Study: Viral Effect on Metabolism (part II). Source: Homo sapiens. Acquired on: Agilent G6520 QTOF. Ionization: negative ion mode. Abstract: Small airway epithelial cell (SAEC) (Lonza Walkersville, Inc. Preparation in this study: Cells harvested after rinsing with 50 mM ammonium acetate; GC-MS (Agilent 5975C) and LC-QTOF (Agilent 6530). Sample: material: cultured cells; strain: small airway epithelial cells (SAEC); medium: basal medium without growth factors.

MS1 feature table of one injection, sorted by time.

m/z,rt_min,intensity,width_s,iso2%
474.278,29.21,1.6e3,12,-
445.281,29.21,1.4e3,15,-
210.922,29.23,1.5e3,8,-
297.155,29.24,1.9e3,68,-
207.015,29.24,1.8e3,12,-
339.188,29.24,1.4e3,10,-
420.255,29.26,1.6e3,7,-
356.996,29.26,1.4e3,140,-
339.196,29.28,1.5e3,36,-
428.267,29.28,1.4e3,24,-
234.049,29.29,1.5e3,8,-
423.097,29.29,1.4e3,99,-
210.919,29.31,1.7e3,40,-
565.331,29.31,1.3e3,9,-
430.254,29.33,1.5e3,23,-
347.204,29.34,1.4e3,6,-
366.108,29.36,1.4e3,8,-
294.984,29.36,1.3e3,41,-
352.093,29.38,2.0e3,12,-
268.151,29.38,1.4e3,6,-
306.153,29.38,1.3e3,39,-
377.191,29.41,1.7e3,49,-
269.245,29.41,1.7e3,47,-
565.331,29.41,1.5e3,10,-
277.059,29.41,1.4e3,13,-
564.341,29.43,1.6e3,182,-
415.159,29.43,1.2e3,14,-
487.283,29.44,1.6e3,61,-
435.277,29.46,2.3e3,35,-
625.385,29.46,1.3e3,8,-
488.288,29.46,1.2e3,8,-
195.039,29.49,2.1e3,27,-
352.089,29.49,1.8e3,6,-
418.253,29.51,2.4e3,44,-
361.189,29.51,2.2e3,8,-
366.108,29.51,1.6e3,11,-
235.107,29.51,1.5e3,13,-
415.260,29.53,1.4e3,124,-
365.237,29.56,1.8e3,20,-
194.060,29.58,1.9e3,7,-
